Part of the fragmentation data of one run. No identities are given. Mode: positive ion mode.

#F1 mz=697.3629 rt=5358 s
mass/charge | 323.3275 | 680.3273 | 340.0580 | 311.3709 | 678.7936 | 573.5966 | 634.7547 | 637.4966 | 372.9250 | 663.4563 | 580.7915 | 612.4721 | 223.2708 | 623.4221 | 451.4954 | 538.3331 | 661.6190 | 386.3050 | 599.6462
INTENSITY | 100.0 | 89.9 | 19.1 | 15.7 | 7.5 | 7.0 | 6.3 | 6.1 | 5.6 | 5.6 | 5.3 | 4.8 | 4.7 | 4.5 | 4.4 | 3.7 | 3.5 | 3.3 | 3.2

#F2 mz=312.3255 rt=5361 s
mass/charge | 226.9759 | 253.1599 | 295.1078 | 252.2635 | 294.3627 | 280.2104 | 109.1495 | 270.2896 | 279.3291 | 158.0921 | 123.1335 | 126.1241 | 183.1934 | 269.2386 | 266.1925 | 220.9000 | 268.2811 | 255.0736 | 98.1346 | 147.0998 | 228.1439 | 277.2031
INTENSITY | 100.0 | 55.9 | 54.6 | 42.3 | 35.1 | 25.0 | 21.1 | 16.7 | 15.1 | 14.6 | 14.4 | 14.4 | 14.3 | 13.2 | 13.1 | 11.6 | 10.6 | 8.6 | 8.1 | 7.5 | 7.2 | 6.4

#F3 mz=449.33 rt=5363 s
mass/charge | 290.2227 | 141.1441 | 291.1872 | 99.0956 | 289.2464 | 309.2530 | 308.2464 | 143.1250 | 431.3751 | 391.1030 | 364.2961 | 389.3372 | 371.2840 | 123.0965 | 149.0350 | 433.2447 | 391.9893 | 351.7621
INTENSITY | 100.0 | 91.0 | 78.6 | 40.0 | 36.9 | 31.2 | 27.1 | 21.7 | 14.5 | 11.0 | 5.4 | 4.7 | 4.6 | 4.5 | 4.1 | 3.6 | 3.5 | 3.1

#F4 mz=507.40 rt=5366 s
mass/charge | 243.0140 | 191.1060 | 224.1002 | 264.9643 | 342.1097 | 136.0856 | 124.0845 | 150.8265 | 302.1433 | 440.8491 | 116.8884
INTENSITY | 100.0 | 96.3 | 85.0 | 75.5 | 75.5 | 66.4 | 66.2 | 65.3 | 64.5 | 62.8 | 58.8

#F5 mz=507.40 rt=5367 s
mass/charge | 395.3295 | 448.3558 | 498.7736 | 447.3803 | 490.4953 | 253.1049 | 346.0974 | 282.9844 | 381.4245 | 422.7428 | 424.9756 | 444.0134 | 291.2826 | 287.1050 | 224.0874 | 471.6513 | 499.5869 | 363.4071 | 371.3479 | 462.4834 | 403.2253 | 450.5025
INTENSITY | 100.0 | 90.9 | 64.7 | 62.7 | 60.2 | 56.5 | 36.3 | 32.8 | 32.7 | 32.1 | 29.4 | 29.1 | 28.7 | 28.6 | 28.3 | 26.9 | 26.3 | 26.2 | 24.2 | 23.9 | 23.5 | 23.0

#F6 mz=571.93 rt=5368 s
mass/charge | 563.1780 | 554.4915 | 555.4846 | 431.1768 | 350.2711 | 553.4535 | 513.4238 | 432.0991 | 514.1614 | 536.4861 | 377.8011 | 564.2188 | 487.0965 | 292.0519 | 284.0271 | 477.3368 | 512.3185 | 436.1717 | 372.2081 | 489.6590 | 439.6797 | 526.4415
INTENSITY | 100.0 | 66.5 | 33.4 | 31.6 | 30.3 | 29.6 | 26.5 | 24.3 | 19.4 | 15.9 | 12.0 | 11.8 | 11.2 | 10.5 | 10.1 | 8.7 | 8.7 | 8.5 | 8.3 | 8.1 | 8.1 | 7.5

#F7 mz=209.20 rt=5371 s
mass/charge | 149.0054 | 191.0549 | 166.9839 | 139.1524
INTENSITY | 100.0 | 77.5 | 55.0 | 10.6

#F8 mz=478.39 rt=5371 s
mass/charge | 419.8512 | 360.8376 | 322.9137 | 304.9029 | 167.9928 | 418.8523 | 460.2286
INTENSITY | 100.0 | 28.6 | 22.4 | 18.7 | 6.5 | 3.7 | 3.2

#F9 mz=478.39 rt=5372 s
mass/charge | 461.4022 | 460.4174 | 419.1275 | 419.9518 | 310.2678 | 392.9842 | 435.1296 | 420.8107 | 470.5428 | 391.3459 | 436.8356 | 423.3996 | 442.4142 | 360.8927 | 433.3928 | 406.2473 | 168.0132 | 339.3280 | 421.4181 | 181.1116 | 462.7456 | 437.4466
INTENSITY | 100.0 | 89.4 | 39.3 | 38.0 | 16.7 | 15.1 | 14.6 | 14.2 | 10.6 | 10.5 | 9.4 | 9.4 | 9.1 | 8.8 | 8.5 | 8.0 | 7.9 | 7.8 | 7.2 | 7.1 | 6.7 | 6.5

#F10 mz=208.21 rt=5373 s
mass/charge | 100.1118 | 182.1896
INTENSITY | 100.0 | 71.0

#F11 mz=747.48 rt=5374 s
mass/charge | 469.3544 | 301.2026 | 606.6726 | 730.7216
INTENSITY | 100.0 | 19.0 | 8.8 | 3.6

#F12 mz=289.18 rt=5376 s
mass/charge | 229.0009 | 106.1384 | 271.2727 | 272.2056 | 227.1981 | 231.1462 | 253.1965 | 229.8123 | 232.1025 | 243.2543 | 114.1259 | 153.0636 | 203.2114 | 105.0863 | 244.2145 | 248.1841 | 259.2014
INTENSITY | 100.0 | 44.2 | 20.5 | 14.7 | 12.0 | 10.6 | 9.1 | 7.7 | 7.6 | 7.5 | 7.4 | 6.2 | 5.4 | 4.7 | 4.4 | 3.4 | 3.2

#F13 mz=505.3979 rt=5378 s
mass/charge | 487.5079 | 420.9041 | 445.3211 | 372.4523 | 489.3067 | 495.8972 | 497.2548 | 488.4696 | 332.1576 | 447.2783 | 368.3087 | 280.9870 | 409.2449 | 293.3471 | 473.0331 | 459.4344 | 320.2882 | 267.1561 | 490.3147 | 446.1184 | 461.4484 | 395.4540
INTENSITY | 100.0 | 34.9 | 21.1 | 18.7 | 18.4 | 18.3 | 18.0 | 17.3 | 15.8 | 14.3 | 11.8 | 11.5 | 11.2 | 10.9 | 9.6 | 9.4 | 9.3 | 8.7 | 8.5 | 8.2 | 7.9 | 7.8

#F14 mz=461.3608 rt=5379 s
mass/charge | 289.0099 | 141.1004 | 303.1564 | 155.1189 | 99.1363 | 321.1776 | 307.1480 | 85.0741 | 149.0670 | 302.3251 | 113.1511 | 167.0256
INTENSITY | 100.0 | 79.4 | 71.8 | 63.6 | 42.5 | 42.3 | 38.9 | 37.2 | 9.9 | 7.7 | 6.3 | 5.0

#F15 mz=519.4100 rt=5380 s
mass/charge | 501.5424 | 502.4031 | 459.1111 | 461.3244 | 331.3929 | 483.4950 | 401.0453 | 293.2473 | 434.0907 | 492.5836 | 262.3081 | 281.2928 | 484.3435 | 477.6743 | 343.1840 | 418.1081 | 321.3602 | 351.2573 | 503.4611 | 476.3528 | 261.1847 | 377.7582
INTENSITY | 100.0 | 74.3 | 59.2 | 57.4 | 29.4 | 27.5 | 27.4 | 26.5 | 26.3 | 24.3 | 22.6 | 22.4 | 20.7 | 18.0 | 17.3 | 16.3 | 16.2 | 13.6 | 12.2 | 12.1 | 12.0 | 11.9

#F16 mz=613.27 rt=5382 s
mass/charge | 596.1860 | 239.2086 | 340.0755 | 358.1752 | 356.2121 | 539.5527 | 524.9636 | 264.2721 | 551.4627 | 357.2225 | 555.4958 | 482.4594 | 528.4030 | 597.2014 | 527.0999 | 477.3849 | 604.5479 | 578.1004 | 556.3749 | 392.2281 | 359.1853 | 601.1703
INTENSITY | 100.0 | 25.7 | 13.0 | 12.7 | 8.1 | 7.7 | 6.3 | 5.7 | 5.4 | 5.3 | 5.1 | 4.5 | 4.3 | 4.3 | 4.2 | 4.0 | 3.7 | 3.3 | 3.3 | 3.2 | 3.2 | 3.2

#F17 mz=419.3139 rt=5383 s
mass/charge | 360.8378 | 149.0229 | 335.8318 | 359.8471
INTENSITY | 100.0 | 12.9 | 3.4 | 3.1

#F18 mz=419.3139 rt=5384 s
mass/charge | 275.1934 | 127.0497 | 261.1232 | 149.0697 | 289.2522 | 293.2589 | 401.2936 | 359.2355 | 307.2762 | 360.8632 | 362.9049 | 334.1576 | 279.2767 | 402.2184 | 274.0827 | 360.0999 | 410.9613 | 135.1677 | 140.1382 | 332.2855 | 166.1983 | 187.1725
INTENSITY | 100.0 | 83.7 | 30.6 | 28.8 | 26.9 | 15.2 | 13.4 | 9.9 | 8.0 | 7.2 | 6.6 | 6.5 | 6.5 | 6.5 | 5.6 | 5.5 | 5.0 | 4.6 | 4.4 | 4.3 | 4.0 | 3.2

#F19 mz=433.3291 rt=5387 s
mass/charge | 275.0484 | 289.0797 | 141.1219 | 85.0902 | 307.2995 | 293.2539 | 149.0878 | 99.1137 | 320.9242 | 415.4320 | 322.9730 | 375.1394 | 416.3824 | 154.1807
INTENSITY | 100.0 | 98.8 | 77.0 | 39.4 | 32.5 | 27.8 | 27.4 | 19.3 | 7.5 | 5.6 | 5.2 | 5.0 | 4.9 | 4.3

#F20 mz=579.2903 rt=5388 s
mass/charge | 301.1497 | 562.6850
INTENSITY | 100.0 | 7.6

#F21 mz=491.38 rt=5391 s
mass/charge | 473.3332 | 474.3195 | 475.0257 | 379.1639 | 432.3164 | 435.4809 | 433.4239 | 482.9319 | 464.5315 | 366.4008 | 357.4068 | 449.3147 | 389.3275 | 323.3046 | 431.1704 | 206.1822 | 303.2041 | 453.6694 | 417.3057 | 331.3325 | 289.1849 | 289.8089
INTENSITY | 100.0 | 67.7 | 49.4 | 48.7 | 48.1 | 47.4 | 32.9 | 29.0 | 27.0 | 25.7 | 23.5 | 21.2 | 19.9 | 17.9 | 16.9 | 15.8 | 15.6 | 15.0 | 14.5 | 12.7 | 12.5 | 12.4

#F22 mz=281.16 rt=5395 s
mass/charge | 150.0263 | 151.0279 | 149.0230 | 281.1627 | 104.9916 | 246.2306 | 123.9747 | 119.9382 | 259.8176 | 171.2205
INTENSITY | 100.0 | 86.6 | 60.0 | 23.1 | 18.6 | 15.6 | 12.8 | 12.7 | 11.4 | 9.4

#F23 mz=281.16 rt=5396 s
mass/charge | 207.1091 | 206.0856 | 205.1340 | 263.3119 | 151.0852 | 149.0360 | 150.1280 | 264.2976 | 235.1620
INTENSITY | 100.0 | 45.8 | 19.6 | 14.6 | 13.4 | 12.3 | 11.8 | 4.9 | 3.6

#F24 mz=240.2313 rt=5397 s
mass/charge | 182.0472 | 181.1114 | 100.1144 | 180.1859 | 222.2761 | 194.1376 | 223.2848 | 168.2176 | 166.1604 | 140.1752 | 163.1578 | 123.0735 | 159.1066 | 105.0990 | 187.1241
INTENSITY | 100.0 | 62.3 | 51.7 | 41.1 | 30.2 | 29.3 | 22.0 | 11.8 | 10.6 | 8.9 | 4.8 | 4.4 | 3.8 | 3.8 | 3.7

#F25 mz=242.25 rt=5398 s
mass/charge | 184.1917 | 143.0986 | 181.9612 | 101.0885 | 183.1069 | 224.1523 | 200.0039 | 225.2381
INTENSITY | 100.0 | 65.5 | 56.6 | 36.3 | 28.2 | 17.8 | 7.9 | 7.7

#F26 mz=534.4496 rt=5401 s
mass/charge | 474.8716 | 415.8588 | 347.9232 | 475.8744 | 288.9092 | 492.8758 | 356.8455 | 389.2774 | 460.9129 | 94.1317 | 389.6804 | 304.9084 | 156.8846 | 277.7932 | 102.9630 | 290.2883
INTENSITY | 100.0 | 54.4 | 24.2 | 22.4 | 21.4 | 13.7 | 11.4 | 9.3 | 9.1 | 8.8 | 8.6 | 8.2 | 7.8 | 7.7 | 7.5 | 6.8

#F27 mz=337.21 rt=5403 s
mass/charge | 223.0388 | 320.3568 | 263.2102 | 81.1004 | 301.2893 | 309.2332 | 178.8596 | 193.1351 | 153.1391 | 281.1824 | 175.1407 | 266.3359 | 124.8488 | 265.2465 | 137.1014 | 249.1415 | 181.1009 | 256.0551 | 138.9445 | 189.1486 | 291.2923 | 173.1190
INTENSITY | 100.0 | 95.0 | 84.5 | 59.2 | 55.6 | 50.8 | 49.3 | 43.5 | 40.7 | 39.3 | 34.5 | 30.3 | 26.7 | 24.6 | 23.0 | 22.0 | 21.7 | 21.5 | 15.4 | 11.9 | 10.9 | 10.1

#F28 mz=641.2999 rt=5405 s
mass/charge | 624.2799 | 267.2303 | 340.0586 | 623.6083 | 249.2070 | 622.7316 | 283.2972 | 471.3828 | 583.6367 | 350.2560 | 284.3125
INTENSITY | 100.0 | 57.6 | 23.5 | 22.0 | 7.8 | 7.4 | 6.2 | 4.1 | 3.6 | 3.4 | 3.4

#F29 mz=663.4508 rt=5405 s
mass/charge | 495.2640 | 551.3268 | 607.3895 | 439.2010 | 663.4512
INTENSITY | 100.0 | 73.4 | 22.9 | 14.5 | 3.7

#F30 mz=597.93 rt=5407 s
mass/charge | 581.5311 | 539.7853 | 540.5129 | 512.5834 | 513.5207 | 580.4295 | 538.1418 | 553.9879 | 579.5746 | 561.7803 | 544.5251 | 429.1398 | 367.3041 | 384.2921 | 534.8710 | 541.4678 | 164.0374 | 450.3494 | 364.3741 | 227.0787 | 498.4348 | 466.3775
INTENSITY | 100.0 | 68.5 | 54.8 | 47.1 | 45.3 | 44.9 | 40.7 | 35.5 | 32.8 | 23.8 | 21.5 | 20.9 | 20.8 | 18.7 | 16.5 | 16.2 | 14.6 | 14.6 | 14.0 | 13.5 | 12.9 | 12.0

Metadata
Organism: Homo sapiens
Instrument: LTQ Orbitrap Velos
Time: 24 h
Material: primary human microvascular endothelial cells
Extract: MPLEx chloroform phase (lipids)
Treatment: mock infection
Method: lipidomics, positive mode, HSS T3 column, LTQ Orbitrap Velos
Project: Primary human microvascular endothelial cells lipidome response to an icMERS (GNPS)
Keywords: omics, lipidomics, MERS-CoV
